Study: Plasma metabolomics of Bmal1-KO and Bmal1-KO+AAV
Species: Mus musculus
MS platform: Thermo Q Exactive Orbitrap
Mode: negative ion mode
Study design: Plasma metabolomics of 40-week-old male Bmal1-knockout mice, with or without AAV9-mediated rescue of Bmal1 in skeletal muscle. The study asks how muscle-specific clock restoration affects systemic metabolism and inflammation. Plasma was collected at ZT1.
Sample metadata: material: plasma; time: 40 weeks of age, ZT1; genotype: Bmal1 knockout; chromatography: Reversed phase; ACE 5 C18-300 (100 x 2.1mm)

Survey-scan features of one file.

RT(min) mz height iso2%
8.89 431.098 8.1e5 4
8.89 162.023 4.5e5 4
8.89 159.102 2.9e5 -
8.89 288.994 2.3e5 -
8.90 244.118 2.2e5 -
8.90 203.129 1.3e5 -
8.90 221.006 2.0e5 -
8.91 145.087 8.5e5 -
8.91 217.108 9.1e5 1
8.91 239.002 3.0e5 4
8.91 213.074 1.2e5 -
8.92 190.051 1.7e5 -
8.92 172.040 1.5e5 -
8.92 207.012 1.1e5 -
8.92 322.096 1.6e5 -
8.93 288.127 1.2e5 -
8.93 387.202 4.0e5 3
8.93 147.045 1.5e5 -
8.94 233.043 5.2e5 2
8.94 409.223 3.0e5 -
8.95 171.066 6.3e5 -
8.95 349.092 1.2e5 -
8.96 190.928 1.4e5 -
8.97 274.069 7.2e5 2
8.97 337.038 1.1e5 -
8.97 164.072 1.0e5 -
9.00 181.087 3.1e5 -
9.00 291.091 2.1e5 -
9.00 595.166 2.7e5 7
9.00 215.010 1.5e5 -
9.03 902.452 4.7e5 17
9.03 306.995 1.1e5 10
9.03 157.012 4.5e5 -
9.04 188.035 2.7e5 -
9.04 139.022 1.9e5 14
9.04 116.050 1.7e5 -
9.05 233.043 1.3e5 -
9.06 299.065 3.2e5 -
9.06 549.161 1.8e5 8
9.06 201.113 2.4e5 -
9.07 284.111 1.5e5 -
9.08 290.010 4.0e5 4
9.09 135.045 1.0e5 -
9.09 160.040 5.9e5 -
9.09 304.080 1.8e5 -
9.09 209.082 1.0e5 -
9.10 175.097 3.0e5 -
9.10 732.356 7.4e5 11
9.10 231.114 3.4e5 -
9.10 321.005 2.9e5 4
9.10 289.165 2.8e5 -
9.10 252.010 1.6e5 -
9.11 179.035 6.3e5 -
9.11 266.139 2.8e5 -
9.13 431.098 5.2e5 -
9.13 115.076 1.7e5 -
9.13 184.098 3.8e5 -
9.14 165.055 5.9e5 -
9.15 194.046 1.2e5 -
9.16 245.139 1.5e5 -
9.16 171.102 3.1e5 -
9.16 285.985 1.2e5 -
9.17 212.002 6.3e5 5
9.17 247.155 1.0e5 -
9.17 189.113 1.5e5 -
9.17 227.129 1.3e5 -
9.18 151.040 1.6e5 -
9.19 185.082 3.0e5 -
9.19 186.113 1.9e5 -
9.19 843.400 1.5e5 14
9.20 219.063 2.4e5 -
9.20 234.974 3.9e5 9
9.20 343.139 2.3e5 -
9.20 211.061 1.6e5 -
9.21 217.054 1.1e5 -
9.21 281.114 3.8e5 -
9.21 196.098 3.1e5 -
9.21 265.119 1.1e5 -
9.21 241.039 1.1e5 -
9.22 295.082 3.4e5 -
9.23 291.091 1.2e5 -
9.23 240.033 1.1e5 -
9.23 203.129 3.5e5 -
9.23 238.054 2.0e5 4
9.23 181.054 1.2e5 -
9.24 342.056 3.3e5 -
9.24 413.171 1.9e5 -
9.24 264.040 1.7e5 32
9.24 435.153 1.2e5 -
9.24 336.040 1.2e5 -
9.24 318.095 1.1e5 -
9.24 162.092 1.0e5 -
9.24 248.989 1.2e5 12
9.24 141.092 1.1e5 -
9.25 219.069 1.1e5 -
9.25 260.096 9.9e4 -
9.26 157.087 6.9e5 -
9.26 225.074 1.1e5 -
9.28 215.002 5.8e5 5
9.28 176.071 3.2e5 -
9.29 209.045 1.1e5 -
9.31 316.947 1.2e5 -
9.32 199.097 2.3e5 -
9.32 181.087 1.9e5 -
9.32 235.102 1.4e5 -
9.32 552.246 1.9e5 6
9.32 234.096 1.0e5 -
9.33 232.994 3.6e5 8
9.33 185.118 1.2e5 -
9.33 407.098 1.2e5 -
9.33 447.093 1.1e5 -
9.33 231.077 1.1e5 -
9.34 174.056 4.7e5 -
9.34 335.125 1.0e5 -
9.35 188.035 2.2e5 -
9.35 197.082 2.0e5 -
9.35 183.102 1.4e5 -
9.36 203.129 2.7e5 -
9.36 324.000 5.0e5 9
9.37 232.022 3.0e5 -
9.37 336.142 4.6e5 3
9.37 120.045 1.0e5 -
9.38 248.112 1.0e5 -
9.38 313.080 4.9e5 3
9.38 121.065 3.0e5 -
9.38 928.478 3.0e5 17
9.38 196.098 2.3e5 -
9.38 433.072 2.2e5 -
9.38 595.202 2.0e5 10
9.38 193.050 1.9e5 -
9.38 175.025 1.8e5 -
9.38 402.170 1.5e5 -
9.39 319.130 2.1e5 -
9.39 266.994 2.2e5 -
9.39 387.166 1.1e5 -
9.40 119.050 2.6e5 -
9.40 273.170 5.1e5 -
9.40 385.186 1.7e5 -
9.40 173.118 1.2e5 -
9.41 277.067 1.5e5 -
9.41 198.113 1.5e5 -
9.42 409.140 1.5e5 -
9.42 347.124 3.4e5 -
9.42 340.041 2.8e5 -
9.42 431.122 1.7e5 -
9.42 316.080 1.4e5 -
9.43 262.025 1.6e5 29
9.43 275.104 4.9e5 -
9.43 259.027 1.3e5 -
9.44 267.090 3.0e5 -
9.44 355.972 1.1e5 -
9.45 335.023 1.5e5 -
9.46 383.171 2.9e5 -
9.46 241.108 1.1e5 -
9.47 159.102 2.8e5 -
9.47 582.271 1.2e5 10
9.47 243.123 1.2e5 -
9.48 145.087 5.7e5 -
9.48 254.101 2.4e5 -
9.48 275.095 2.6e5 4
9.49 198.113 1.6e5 -
9.50 165.055 1.6e5 -
9.50 218.121 4.2e5 5
9.52 336.997 7.2e5 -
9.52 87.008 3.0e5 -
9.52 363.017 1.9e5 -
9.52 260.977 1.3e5 -
9.52 618.308 2.6e5 -
9.52 441.008 1.1e5 -
9.52 448.110 3.4e5 5
9.52 403.052 2.8e5 5
9.52 330.980 2.7e5 -
9.52 286.000 2.1e5 -
9.52 280.979 1.7e5 -
9.52 493.021 1.1e5 -
9.53 79.956 7.5e5 -
9.53 258.981 3.0e5 -
9.53 313.036 2.0e5 -
9.53 290.999 1.0e5 -
9.53 485.106 2.5e5 -
9.53 338.001 9.9e4 -
9.54 197.082 1.9e5 -
9.54 196.984 1.6e5 -
9.54 227.129 1.5e5 -
9.55 335.023 6.0e5 3
9.55 299.005 3.2e5 8
9.55 428.078 2.6e5 -
9.56 956.483 3.5e5 20
9.56 130.066 1.1e5 -
9.56 409.140 2.0e5 -
9.56 340.041 2.4e5 -
9.56 185.118 2.0e5 -
9.56 431.122 1.2e5 -
9.57 297.077 1.6e5 -
9.57 262.025 1.4e5 -
9.57 334.025 1.1e5 -
9.57 263.128 2.8e5 -
9.57 103.040 1.5e5 -
9.57 298.112 1.4e5 -
9.59 198.113 1.0e5 -
9.60 245.139 1.1e5 -
9.60 360.148 1.1e5 -
9.60 269.140 1.1e5 -
9.60 183.102 1.1e5 -
9.61 237.124 3.8e5 5
9.61 582.271 1.2e5 9
9.61 178.051 1.9e5 -
9.61 245.093 3.3e5 -
9.61 319.121 2.0e5 -
9.61 235.064 1.2e5 -
9.62 153.092 1.2e5 -
9.62 180.973 3.9e5 -
9.62 173.082 1.5e5 -
9.64 214.145 2.1e5 -
9.64 243.077 1.6e5 -
9.66 780.360 3.4e5 15
9.66 273.170 1.4e5 -
9.67 248.960 2.7e5 -
9.67 529.065 1.3e5 9
9.67 456.169 1.3e5 -
9.67 261.113 2.6e5 -
9.68 271.155 1.3e5 -
9.69 227.092 1.7e5 -
9.69 395.243 3.3e5 4
9.70 182.988 1.1e5 -
9.70 186.113 8.8e5 -
9.70 160.040 2.5e5 -
9.70 189.113 2.5e5 -
9.71 512.268 8.6e5 8
9.71 301.111 3.3e5 5
9.72 155.108 1.9e5 -
9.73 317.196 1.0e5 -
9.73 185.118 3.5e5 -
9.73 263.005 2.3e5 21
9.73 203.032 1.8e5 -
9.73 173.118 1.4e5 -
9.74 319.049 1.2e5 -
9.75 189.017 6.6e5 2
9.75 221.079 2.2e5 -
9.77 225.076 1.3e5 -
9.77 157.087 2.3e5 -
9.77 266.139 1.1e5 -
9.78 208.101 9.9e4 -
9.79 266.101 6.9e5 2
9.79 337.038 3.8e5 4
9.79 273.170 2.0e5 -
9.81 449.109 1.0e5 -
9.82 473.145 1.8e5 -
9.83 498.289 2.6e5 8
9.84 512.268 3.5e5 9
9.86 272.096 4.6e5 4
9.87 171.102 3.6e5 -
9.87 229.017 1.0e5 -
9.88 379.002 1.4e5 40
9.88 406.021 1.2e5 -
9.88 665.076 1.1e5 17
9.88 266.101 7.0e5 1
9.88 343.025 3.4e5 -
9.88 457.018 2.1e5 -
9.89 295.077 1.3e5 -
9.89 207.069 2.3e5 23
9.91 113.989 1.3e5 -
9.91 273.170 3.2e5 -
9.91 301.111 1.9e5 -
9.92 303.127 1.7e5 -
9.92 155.071 1.0e5 -
9.94 223.095 2.8e5 -
9.94 259.097 4.0e5 1
9.95 242.139 2.6e5 -
9.95 269.175 4.0e5 -
9.97 257.176 3.2e5 -
9.97 301.202 1.1e5 -
9.98 279.090 2.0e5 5
9.99 316.947 1.2e5 -
10.00 303.144 8.9e5 2
10.00 215.010 1.6e5 -
10.01 229.144 5.4e5 1
10.01 185.118 2.8e5 -
10.01 786.912 1.8e5 -
10.01 288.091 1.5e5 -
10.01 373.150 1.3e5 -
10.03 223.095 2.8e5 -
10.03 275.005 1.3e5 6
10.04 325.109 2.4e5 5
10.04 377.088 2.3e5 5
10.04 582.271 1.1e5 11
10.04 225.113 2.9e5 -
10.04 174.056 1.9e5 -
10.04 174.002 1.1e5 -
10.05 501.101 1.5e5 -
10.05 455.095 1.3e5 -
10.05 157.012 4.2e5 -
10.05 736.388 1.5e5 -
10.06 187.134 3.2e5 -
10.07 415.197 1.9e5 -
10.07 341.124 1.6e5 -
10.07 685.864 1.0e5 -
10.07 231.160 2.8e5 -
10.07 129.976 1.0e5 -
10.08 498.289 5.4e5 8
10.08 211.097 1.2e5 -
10.09 229.061 2.9e5 -
10.09 102.956 1.8e5 -
10.09 383.199 1.2e5 34
10.10 185.082 1.3e5 -
10.10 213.113 4.8e5 1
10.11 377.069 8.5e5 4
10.11 198.113 2.1e5 -
10.11 242.943 1.6e5 -
10.11 151.040 1.5e5 -
10.12 158.978 4.5e5 -
10.12 230.057 2.4e5 -
10.13 226.027 3.3e5 -
10.13 253.062 1.6e5 -
10.13 290.143 1.0e5 -
10.14 227.129 1.3e5 -
10.14 347.124 8.0e5 -
10.15 155.107 3.7e5 -
10.15 199.008 2.8e5 -
10.15 199.097 2.5e5 -
10.15 271.007 2.2e5 -
10.15 301.073 2.1e5 -
10.15 199.133 2.0e5 -
10.15 301.111 1.7e5 -
10.15 469.126 2.5e5 -
10.15 373.075 1.1e5 -
10.15 321.062 1.1e5 -
10.15 277.024 7.9e5 -
10.15 208.030 1.3e5 -
10.15 92.006 1.1e5 -
10.16 608.196 1.2e5 -
10.16 512.143 1.5e5 -
10.16 203.129 1.4e5 -
10.17 131.035 1.0e5 -
10.17 422.175 2.6e5 -
10.18 255.159 2.3e5 -
10.18 886.334 8.9e5 18
10.18 206.350 1.6e5 -
10.18 228.160 1.5e5 -
10.18 205.735 1.5e5 -
10.18 599.200 6.3e5 12
10.19 107.049 9.3e5 -
10.19 365.097 2.3e5 -
10.19 460.182 1.1e5 -
10.19 316.095 5.0e5 31
10.19 87.008 3.6e5 -
10.19 326.124 1.7e5 -
10.19 364.162 1.4e5 -
10.19 213.113 4.4e5 -
10.19 645.196 1.1e5 -
10.20 410.077 2.9e5 -
10.20 364.080 2.0e5 -
10.20 651.214 1.5e5 -
10.20 376.106 1.2e5 -
10.21 394.099 1.2e5 -
10.21 416.093 6.3e5 -
10.21 201.149 5.2e5 -
10.22 338.077 3.1e5 34
10.22 253.107 1.1e5 -
10.22 304.082 2.0e5 -
10.22 301.063 3.3e5 -
10.22 347.243 1.3e5 -
10.23 229.144 4.2e5 -
10.23 277.023 4.1e5 -
10.23 225.113 3.0e5 -
10.23 253.063 2.4e5 -
10.23 337.156 2.0e5 -
10.23 226.027 3.0e5 -
10.23 171.102 1.8e5 -
10.23 290.143 1.6e5 -
10.23 387.117 1.0e5 -
10.23 209.037 8.3e5 -
10.24 241.106 4.3e5 -
10.24 268.116 2.8e5 -
10.24 304.122 1.1e5 -
10.27 233.121 1.6e5 4
10.28 211.134 8.4e5 -
10.28 496.273 1.1e5 -
10.28 279.121 1.0e5 -
10.29 269.176 1.1e5 -
10.30 353.033 6.1e5 4
10.30 198.113 3.6e5 -
10.30 201.113 1.1e5 28
10.30 253.050 5.4e5 2
10.30 305.160 2.7e5 -
10.30 247.097 1.6e5 -
10.31 257.139 1.1e5 -
10.32 277.111 4.5e5 3
10.33 213.113 2.2e5 -
10.33 143.035 1.1e5 -
10.33 217.123 1.1e5 -
10.34 255.160 1.5e5 -
10.35 300.127 1.4e5 -
10.35 275.005 1.4e5 10
10.36 273.088 1.0e5 6
10.36 239.092 3.4e5 -
10.37 361.202 1.7e5 -
10.37 186.980 1.7e5 31
10.37 242.943 1.6e5 -
10.37 329.160 1.2e5 -
